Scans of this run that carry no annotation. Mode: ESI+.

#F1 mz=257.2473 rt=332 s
ions = [(85.917,72),(86.888,74),(89.039,95),(92.962,92),(93.051,75),(105.034,72),(106.067,100),(116.045,179),(118.064,74),(120.043,123),(130.030,89),(130.063,200),(139.159,89),(142.027,77),(143.069,138),(147.063,103),(158.056,425),(159.067,1000),(159.101,120),(160.088,115),(162.053,146),(167.076,115),(172.073,510),(173.089,93),(174.096,72),(175.060,82),(176.072,95),(177.035,80),(177.122,79),(184.073,149),(186.090,684),(197.121,72),(200.104,74),(214.121,284),(224.139,75),(255.116,107)]

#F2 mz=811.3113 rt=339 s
ions = [(115.087,100),(174.038,79),(184.074,154),(238.108,49),(289.110,56),(297.135,73),(342.827,61),(352.993,64),(367.069,56),(374.029,73),(409.196,58),(425.136,1000),(426.139,329),(426.193,84),(427.137,202),(428.146,78),(428.771,55),(428.939,49),(434.176,48),(437.246,48),(443.880,56),(504.967,70),(539.426,75),(548.942,73),(553.113,70),(600.004,89),(615.134,58),(625.969,64),(645.682,69),(677.146,60),(677.653,49),(678.228,54),(685.224,49),(713.834,68),(721.081,59),(749.061,63)]

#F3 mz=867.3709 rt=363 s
ions = [(84.076,64),(189.110,69),(207.125,55),(289.960,59),(311.259,60),(335.968,63),(416.986,68),(419.214,73),(426.884,63),(439.098,105),(449.747,81),(453.165,1000),(453.251,65),(453.299,65),(453.968,54),(454.171,289),(454.341,52),(454.743,69),(455.167,142),(480.071,74),(518.068,59),(566.765,68),(569.237,61),(582.168,55),(589.032,61),(592.932,54),(600.020,63),(627.085,95),(646.017,63),(663.018,65),(689.180,97),(714.271,70),(723.058,52),(740.978,69),(749.923,69),(780.900,63)]

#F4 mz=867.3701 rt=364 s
ions = [(97.098,32),(135.012,31),(201.143,40),(357.133,37),(393.308,31),(437.194,36),(453.166,1000),(454.174,276),(455.165,133),(456.169,42),(489.054,30),(575.191,32),(597.349,35),(782.562,30)]

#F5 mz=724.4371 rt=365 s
ions = [(151.046,82),(201.107,66),(253.082,71),(299.057,83),(309.333,80),(326.921,80),(360.201,92),(367.996,66),(373.058,74),(409.100,76),(416.958,69),(437.006,69),(437.056,77),(437.191,1000),(437.248,142),(438.198,375),(439.195,127),(439.257,91),(460.194,66),(492.873,92),(500.924,73),(521.141,69),(522.830,86),(525.137,68),(534.852,88),(539.787,80),(539.903,94),(557.053,104),(563.216,85),(569.835,80),(584.078,73),(597.913,68),(600.887,66),(632.997,74),(694.409,91),(709.079,76)]

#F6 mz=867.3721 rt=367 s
ions = [(437.192,49),(453.168,1000),(454.170,255),(455.168,134),(456.171,37)]

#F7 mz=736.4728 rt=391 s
ions = [(104.107,95),(133.083,84),(135.001,115),(140.066,96),(142.049,124),(164.004,93),(164.978,120),(184.070,603),(195.122,110),(201.013,107),(257.120,83),(266.113,79),(298.267,95),(299.934,114),(322.269,107),(323.287,114),(340.281,93),(368.892,114),(394.722,108),(405.037,88),(405.778,105),(435.170,105),(436.947,100),(437.192,1000),(438.198,236),(439.277,95),(446.884,108),(455.205,105),(474.849,89),(541.219,84),(544.342,88),(579.297,84),(597.475,107),(647.937,81),(716.311,98),(733.572,95)]

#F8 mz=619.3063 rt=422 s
ions = [(57.004,103),(89.056,140),(133.095,124),(160.095,128),(173.124,110),(193.106,105),(240.890,124),(251.828,134),(252.137,132),(263.312,91),(264.258,83),(271.075,132),(271.206,132),(277.220,128),(297.057,120),(297.084,107),(318.036,93),(320.979,107),(333.227,95),(333.891,116),(356.863,118),(357.201,91),(359.998,97),(371.172,93),(373.969,93),(407.065,87),(448.121,110),(459.285,112),(500.351,95),(505.205,85),(513.333,107),(520.152,146),(521.622,87),(575.220,85),(616.453,118),(619.311,1000)]

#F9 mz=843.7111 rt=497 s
ions = [(126.053,58),(138.050,63),(146.984,62),(166.798,68),(184.072,1000),(185.010,78),(185.074,208),(186.071,60),(262.877,57),(274.107,59),(288.726,70),(352.298,88),(366.986,61),(423.122,61),(428.924,54),(441.234,65),(520.270,60),(601.170,54),(635.185,61),(644.635,62),(655.569,78),(657.589,75),(660.591,57),(661.616,82),(663.125,57),(666.482,66),(700.599,55),(704.663,71),(723.460,55),(723.498,106),(724.501,92),(756.540,78),(782.570,100),(783.562,159),(840.662,63),(841.516,100)]

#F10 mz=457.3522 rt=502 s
ions = [(86.100,123),(95.086,136),(116.107,109),(129.071,121),(130.065,138),(138.127,121),(140.108,113),(144.081,193),(154.066,121),(156.134,187),(166.976,130),(168.075,167),(174.146,276),(182.100,136),(188.095,121),(190.126,123),(197.035,111),(199.052,109),(226.120,115),(264.272,117),(269.236,115),(309.072,117),(325.311,237),(325.364,119),(326.309,123),(378.322,111),(380.323,132),(382.352,105),(383.344,193),(384.350,132),(398.274,140),(415.211,109),(420.322,132),(428.348,121),(435.333,109),(457.351,1000)]

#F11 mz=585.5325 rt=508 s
ions = [(118.052,77),(122.108,82),(176.032,80),(184.071,102),(189.876,98),(207.139,64),(217.077,107),(217.115,92),(228.806,75),(257.213,74),(261.998,67),(264.262,62),(265.268,84),(271.252,82),(272.297,87),(282.284,110),(304.261,1000),(305.152,85),(305.264,303),(305.328,149),(307.260,95),(308.286,67),(318.991,64),(359.183,92),(368.332,84),(381.173,67),(399.341,70),(410.264,102),(424.383,66),(441.292,62),(448.319,69),(500.227,66),(520.524,82),(527.331,93),(566.159,87),(583.396,66)]

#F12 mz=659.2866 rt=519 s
ions = [(84.050,34),(133.078,30),(141.141,35),(146.976,28),(163.010,26),(175.160,45),(179.027,31),(184.079,29),(194.118,43),(209.135,32),(264.274,38),(275.208,35),(288.016,35),(337.029,53),(338.026,29),(376.308,36),(380.330,27),(393.071,43),(393.099,27),(424.218,39),(461.350,34),(476.215,33),(526.169,28),(527.183,27),(551.358,27),(552.371,28),(581.884,37),(582.244,43),(583.252,127),(584.256,44),(585.275,42),(637.312,31),(639.307,116),(653.312,28),(657.475,29),(659.286,1000)]

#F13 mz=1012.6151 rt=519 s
ions = [(184.073,50),(184.122,49),(186.129,84),(196.942,48),(219.120,68),(258.004,40),(269.095,41),(273.177,47),(279.189,40),(281.272,57),(286.184,46),(299.191,60),(331.310,53),(338.750,49),(354.347,52),(372.294,61),(373.726,49),(375.080,46),(376.317,1000),(377.258,54),(377.318,615),(377.372,62),(378.186,46),(378.326,49),(400.223,55),(439.173,66),(633.512,42),(657.623,46),(659.278,106),(677.287,42),(718.265,48),(756.544,41),(782.578,45),(804.545,53),(808.701,44),(1004.536,66)]

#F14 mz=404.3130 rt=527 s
ions = [(80.952,292),(95.085,282),(120.079,1000),(123.021,144),(124.999,255),(140.033,204),(161.814,278),(166.084,287),(167.081,227),(182.080,231),(184.072,481),(191.213,167),(195.089,481),(196.128,120),(202.109,245),(251.260,227),(264.266,426),(265.170,130),(282.277,204),(305.298,162),(330.308,245),(344.305,236),(361.273,181),(376.151,194),(384.365,153),(399.953,218),(402.338,181),(402.382,333)]

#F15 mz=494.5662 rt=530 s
ions = [(73.061,114),(97.094,95),(161.100,124),(162.815,55),(175.149,97),(177.215,76),(180.048,86),(184.071,135),(205.079,150),(206.102,116),(228.981,143),(252.166,116),(253.038,131),(270.313,97),(277.968,104),(278.244,121),(283.169,112),(302.132,159),(318.147,81),(320.327,114),(333.281,64),(369.000,69),(372.352,107),(375.346,133),(395.173,71),(404.354,140),(419.235,64),(423.167,62),(431.773,83),(438.366,59),(439.845,109),(454.210,104),(455.371,159),(492.384,100),(492.545,100),(494.567,1000)]

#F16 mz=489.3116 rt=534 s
ions = [(86.094,108),(89.054,67),(97.102,93),(109.100,103),(116.910,105),(120.078,80),(124.081,69),(141.075,90),(175.074,55),(187.142,71),(193.192,69),(199.063,61),(201.056,73),(231.127,103),(234.074,47),(251.182,69),(254.165,49),(254.288,47),(265.061,60),(268.053,55),(277.127,71),(297.242,55),(327.284,90),(340.329,68),(346.130,89),(360.273,49),(370.353,62),(383.337,68),(401.342,49),(423.338,76),(429.270,54),(442.216,54),(448.332,65),(483.903,57),(487.430,51),(489.312,1000)]

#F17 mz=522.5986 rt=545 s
ions = [(100.072,113),(121.099,158),(140.146,137),(145.098,111),(150.055,158),(156.076,121),(161.032,135),(161.052,154),(178.119,121),(182.021,85),(184.075,210),(186.102,109),(205.101,85),(221.141,95),(233.154,104),(241.168,109),(250.087,123),(255.215,109),(263.232,102),(265.268,85),(270.318,116),(322.319,151),(339.186,95),(344.302,137),(374.315,123),(382.326,87),(386.344,137),(417.299,142),(421.329,97),(479.366,87),(480.442,97),(504.522,85),(505.366,104),(511.358,92),(520.589,154),(522.596,1000)]

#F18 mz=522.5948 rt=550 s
ions = [(108.108,104),(140.063,90),(149.025,125),(155.012,132),(167.045,105),(184.077,90),(199.141,87),(211.089,89),(213.002,72),(229.215,85),(270.310,89),(282.270,102),(295.213,112),(298.330,85),(320.300,115),(326.663,67),(335.262,67),(341.302,99),(378.159,109),(378.329,80),(381.305,63),(382.338,65),(385.345,97),(410.183,75),(423.348,70),(429.480,95),(443.329,55),(474.400,72),(474.483,62),(482.296,72),(488.532,68),(504.562,87),(508.486,58),(509.405,87),(519.495,68),(522.599,1000)]

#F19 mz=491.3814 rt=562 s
ions = [(127.145,640),(136.074,674),(137.047,442),(141.143,756),(143.110,826),(176.100,453),(185.070,1000),(215.093,512),(216.071,500),(226.266,570),(231.170,779),(242.281,802),(242.853,570),(270.317,628),(270.866,604),(299.220,453),(308.108,442),(334.888,593),(336.253,988),(336.793,523),(360.360,337),(382.217,523),(395.355,558),(402.370,791),(406.235,349),(433.345,512),(448.395,430),(449.328,628),(449.406,593),(450.335,698),(463.420,337),(486.145,372),(488.475,756),(489.460,384),(489.495,512),(489.706,430)]

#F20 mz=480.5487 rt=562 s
ions = [(98.985,146),(116.052,142),(157.876,155),(163.018,86),(183.971,81),(195.100,162),(200.077,131),(205.130,122),(225.039,101),(228.277,133),(252.052,128),(255.072,108),(258.282,115),(265.074,131),(270.316,81),(271.275,77),(278.167,108),(298.258,110),(310.254,83),(324.264,81),(326.289,110),(332.038,115),(333.006,113),(334.179,144),(365.142,162),(367.085,99),(395.197,110),(420.114,83),(420.265,104),(422.350,101),(437.106,79),(437.301,88),(438.300,119),(464.516,83),(478.395,113),(480.550,1000)]

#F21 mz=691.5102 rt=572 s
ions = [(95.085,123),(138.052,116),(144.058,118),(155.059,129),(163.076,105),(163.107,121),(184.072,792),(185.076,147),(199.060,110),(223.105,118),(239.987,118),(264.265,121),(265.277,232),(337.274,132),(341.296,114),(353.230,116),(354.223,118),(371.762,136),(377.189,136),(384.369,114),(405.282,121),(406.347,107),(409.256,123),(448.420,105),(449.292,121),(514.397,110),(551.496,116),(552.491,110),(561.533,134),(660.481,103),(687.480,112),(688.299,149),(688.774,143),(689.493,265),(689.673,217),(691.509,1000)]

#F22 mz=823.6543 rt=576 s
ions = [(47.058,78),(125.004,102),(140.078,86),(162.100,82),(184.071,427),(195.147,101),(230.089,97),(264.242,87),(305.979,182),(346.278,88),(423.323,1000),(423.408,90),(424.325,215),(425.296,88),(441.333,152),(481.392,88),(500.907,79),(524.391,87),(639.501,325),(639.637,80),(640.494,216),(641.521,83),(707.308,83),(722.482,79),(756.545,131),(757.285,79),(763.495,241),(764.492,185),(765.497,181),(765.545,132),(766.559,121),(767.507,170),(798.367,91),(819.495,84),(820.631,121),(821.603,121)]

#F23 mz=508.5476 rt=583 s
ions = [(54.073,134),(89.054,110),(95.085,139),(132.100,143),(133.085,112),(174.151,121),(183.088,119),(202.106,148),(207.062,132),(217.265,168),(225.155,116),(227.128,130),(248.182,177),(254.282,186),(256.260,116),(282.278,157),(282.327,130),(283.327,116),(284.296,105),(299.305,121),(308.331,136),(316.804,161),(348.282,123),(350.158,121),(382.365,107),(393.342,105),(398.194,121),(450.232,148),(464.340,141),(468.345,154),(492.551,107),(502.880,112),(505.295,159),(505.514,121),(506.430,161),(508.552,1000)]

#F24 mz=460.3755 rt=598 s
ions = [(86.092,138),(124.037,129),(154.093,191),(158.975,71),(165.100,103),(208.104,114),(215.119,80),(222.915,88),(239.193,138),(242.091,73),(252.140,77),(254.222,118),(255.119,135),(291.108,77),(313.223,155),(319.161,112),(334.171,129),(348.181,95),(351.319,105),(356.404,84),(386.332,52),(406.319,69),(418.326,533),(419.287,90),(419.328,95),(420.342,62),(445.444,73),(455.672,73),(457.354,52),(458.466,133),(460.378,1000)]

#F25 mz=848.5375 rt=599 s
ions = [(86.100,97),(91.052,116),(93.037,132),(125.004,97),(134.938,102),(146.982,174),(164.007,141),(184.071,1000),(188.138,112),(229.203,109),(265.271,121),(438.403,100),(448.895,98),(449.253,109),(494.560,97),(506.335,128),(508.539,127),(549.422,93),(559.410,100),(563.381,95),(597.484,202),(617.499,111),(639.510,107),(643.508,97),(661.606,111),(661.733,93),(721.468,190),(723.494,149),(780.552,323),(780.700,98),(781.552,121),(782.561,141),(789.539,93),(824.412,97),(845.699,100),(848.529,167)]

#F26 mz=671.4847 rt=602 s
ions = [(113.132,107),(116.090,109),(121.095,97),(133.058,103),(133.088,101),(141.124,125),(151.114,97),(165.165,129),(166.168,103),(170.166,111),(178.092,111),(184.114,97),(200.161,93),(264.262,97),(267.117,105),(282.280,95),(311.293,157),(321.232,99),(333.202,127),(338.334,95),(339.157,125),(340.282,95),(368.252,97),(389.229,188),(403.484,145),(432.174,121),(516.406,107),(554.411,119),(561.463,93),(570.581,101),(616.769,97),(633.599,113),(655.617,97),(668.582,103),(669.466,234),(671.485,1000)]

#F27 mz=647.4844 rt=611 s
ions = [(68.013,120),(95.081,113),(97.098,124),(109.105,116),(123.114,138),(138.052,142),(162.133,116),(179.030,151),(184.075,127),(196.126,164),(211.216,113),(237.168,118),(252.242,151),(264.265,584),(265.269,296),(282.274,211),(308.188,116),(315.158,118),(335.218,131),(337.274,122),(389.225,127),(391.228,113),(454.328,127),(539.414,131),(551.480,142),(601.536,147),(626.642,140),(630.612,113),(642.949,164),(644.526,211),(644.588,162),(645.225,147),(645.471,204),(645.528,191),(645.587,162),(647.484,1000)]

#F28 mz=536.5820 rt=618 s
ions = [(105.069,168),(135.095,140),(216.231,114),(220.996,138),(228.106,114),(233.065,106),(241.279,108),(254.281,88),(260.158,94),(261.911,102),(281.296,126),(282.277,255),(283.283,194),(283.306,98),(284.290,110),(284.331,114),(299.297,126),(310.305,98),(326.339,90),(336.807,90),(362.011,96),(371.168,112),(378.368,92),(381.809,94),(412.065,90),(450.329,100),(494.536,92),(496.339,90),(512.410,94),(520.410,92),(533.508,104),(534.356,110),(534.432,98),(534.526,136),(534.602,106),(536.576,1000)]

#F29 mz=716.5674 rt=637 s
ions = [(73.980,142),(93.068,196),(96.076,155),(113.135,172),(184.072,662),(185.114,181),(187.113,157),(211.147,142),(239.238,200),(252.267,379),(259.204,147),(262.257,184),(264.270,1000),(264.313,152),(265.272,507),(321.247,176),(405.908,145),(455.293,142),(466.216,157),(490.504,220),(506.501,205),(518.489,355),(520.503,234),(536.499,324),(537.509,251),(575.507,237),(576.505,273),(577.519,925),(578.526,285),(605.549,188),(647.479,200),(647.524,167),(712.507,145),(714.477,150),(714.585,155),(714.610,155)]

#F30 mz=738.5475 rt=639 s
ions = [(120.962,86),(125.015,80),(129.087,63),(144.075,76),(146.985,71),(151.939,59),(164.006,85),(166.083,54),(184.073,369),(185.078,121),(191.163,53),(204.191,64),(213.118,54),(227.167,59),(231.130,62),(298.075,52),(330.283,52),(339.325,53),(442.258,55),(483.055,57),(495.432,54),(531.369,59),(549.479,54),(575.503,54),(578.526,54),(594.560,55),(597.583,53),(598.487,66),(599.506,98),(600.508,86),(664.385,54),(670.023,61),(682.453,60),(735.570,65),(736.672,88),(738.548,1000)]

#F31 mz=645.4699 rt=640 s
ions = [(90.051,98),(134.016,105),(136.086,103),(151.016,107),(151.143,85),(155.101,107),(162.075,102),(166.083,103),(177.113,100),(189.108,98),(205.110,135),(206.893,80),(207.133,86),(224.232,80),(235.176,85),(239.236,112),(265.281,81),(293.283,96),(313.275,132),(335.223,80),(337.271,91),(358.769,118),(367.314,93),(369.294,83),(371.356,80),(374.223,80),(389.303,107),(391.248,146),(557.565,110),(574.519,88),(588.589,95),(591.505,81),(641.468,90),(642.551,90),(643.533,154),(645.469,1000)]

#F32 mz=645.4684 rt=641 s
ions = [(115.083,141),(117.092,114),(121.095,112),(131.055,133),(132.101,147),(133.083,145),(160.115,114),(167.091,131),(168.043,139),(208.056,147),(225.099,116),(249.113,114),(252.273,125),(256.060,96),(264.265,289),(273.223,118),(276.160,124),(313.274,120),(333.206,155),(335.215,110),(350.988,106),(352.210,108),(363.730,102),(375.317,118),(389.227,145),(390.237,130),(412.227,104),(419.385,100),(437.235,102),(448.496,100),(589.476,155),(604.569,135),(605.569,131),(642.606,110),(643.509,118),(645.473,1000)]

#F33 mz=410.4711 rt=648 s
ions = [(88.072,109),(107.087,112),(129.980,85),(139.023,100),(151.070,115),(159.094,102),(159.188,77),(184.076,141),(186.218,60),(200.104,50),(209.051,59),(214.257,104),(225.048,89),(240.026,43),(242.280,159),(243.125,65),(243.287,60),(249.232,72),(258.052,52),(263.161,77),(270.313,69),(270.744,38),(293.140,69),(307.197,77),(363.218,38),(377.367,87),(383.103,72),(408.321,59),(410.471,1000)]

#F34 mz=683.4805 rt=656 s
ions = [(89.058,140),(120.143,87),(187.000,76),(199.191,115),(200.116,122),(213.257,119),(216.925,108),(245.272,76),(255.056,101),(282.290,90),(299.064,78),(307.197,87),(326.210,94),(326.299,83),(341.302,85),(342.272,97),(378.170,81),(378.329,99),(389.209,81),(404.106,80),(412.691,80),(439.219,92),(445.134,90),(449.354,90),(490.968,89),(503.678,89),(517.001,110),(607.380,127),(615.492,1000),(615.558,108),(616.493,466),(617.502,200),(618.513,87),(639.465,81),(640.466,81),(681.567,92)]

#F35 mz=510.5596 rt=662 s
ions = [(102.091,88),(142.948,103),(191.174,76),(205.056,86),(226.251,79),(233.023,82),(240.267,139),(244.094,79),(254.248,81),(254.280,95),(256.070,86),(256.272,160),(257.294,82),(258.284,89),(270.310,107),(282.314,205),(283.266,145),(288.314,78),(308.328,280),(361.179,76),(366.267,78),(393.819,76),(420.485,94),(424.145,82),(441.981,81),(471.788,81),(474.499,78),(492.539,158),(492.575,164),(494.437,94),(507.464,88),(508.463,79),(508.494,101),(508.547,727),(508.578,1000),(510.558,868)]

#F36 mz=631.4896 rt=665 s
ions = [(83.069,106),(86.095,154),(124.082,136),(165.111,129),(170.034,147),(187.142,143),(207.034,110),(231.116,145),(247.250,117),(262.243,186),(264.270,131),(283.264,108),(292.199,108),(293.209,110),(319.229,140),(328.203,101),(349.170,110),(355.303,103),(376.287,120),(459.355,122),(472.411,117),(515.463,99),(516.474,101),(519.877,122),(526.314,94),(575.355,163),(583.417,138),(591.419,113),(614.580,99),(615.231,106),(624.739,106),(628.491,108),(629.363,122),(629.480,662),(629.573,156),(631.488,1000)]

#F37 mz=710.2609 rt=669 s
ions = [(98.980,78),(184.068,84),(334.742,77),(340.279,81),(351.331,80),(370.996,83),(443.141,94),(457.066,87),(481.301,78),(495.264,97),(497.328,84),(505.970,90),(521.459,91),(596.467,81),(612.182,97),(613.181,104),(615.457,81),(617.510,100),(641.511,378),(642.519,154),(643.525,128),(644.533,88),(644.604,132),(644.644,100),(655.494,126),(662.507,93),(667.237,1000),(668.239,557),(669.239,635),(670.243,180),(671.225,235),(685.249,123),(685.320,81),(708.547,91),(708.637,115),(710.265,123)]

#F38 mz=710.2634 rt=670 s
ions = [(137.097,151),(184.069,132),(206.142,124),(243.074,181),(260.155,124),(265.272,117),(279.230,122),(309.331,127),(311.253,141),(319.038,117),(333.075,144),(406.200,146),(412.325,132),(533.196,149),(561.398,146),(591.516,127),(593.519,149),(598.022,139),(607.181,168),(641.515,417),(642.509,205),(643.515,149),(644.547,212),(651.203,302),(667.136,156),(667.236,1000),(667.324,137),(668.234,488),(669.239,563),(670.248,466),(670.313,122),(685.266,127),(706.457,120),(708.284,146),(708.359,120),(708.473,127)]

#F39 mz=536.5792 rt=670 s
ions = [(89.054,148),(95.083,148),(176.109,114),(181.165,124),(194.016,119),(254.293,229),(268.304,121),(269.311,136),(270.315,152),(276.271,129),(281.292,293),(282.278,1000),(283.277,291),(284.295,276),(285.309,148),(286.787,148),(295.918,93),(299.309,257),(300.308,119),(310.314,136),(363.185,112),(371.717,119),(421.220,100),(432.171,105),(493.550,124),(494.532,117),(496.367,95),(497.379,136),(516.402,112),(518.559,117),(521.570,119),(533.205,131),(533.859,107),(534.436,131),(534.489,109),(536.580,764)]

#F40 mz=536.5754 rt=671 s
ions = [(147.013,147),(147.114,100),(149.008,116),(156.128,98),(195.045,112),(218.139,122),(231.127,129),(242.287,116),(247.901,127),(254.238,102),(254.284,149),(268.291,120),(281.291,172),(282.278,842),(282.319,104),(283.282,143),(284.302,251),(299.303,259),(312.320,108),(351.245,100),(353.944,120),(354.808,145),(365.085,139),(388.798,102),(422.285,120),(434.968,110),(444.803,160),(489.218,106),(494.260,104),(494.530,139),(497.379,100),(497.474,122),(520.541,118),(521.568,112),(534.559,106),(536.577,1000)]

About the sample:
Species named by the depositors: Homo sapiens
Mass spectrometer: maXis
Preparation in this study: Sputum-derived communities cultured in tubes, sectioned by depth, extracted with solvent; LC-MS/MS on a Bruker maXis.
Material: sputum culture section
Dataset: 3D WinCF Tubes
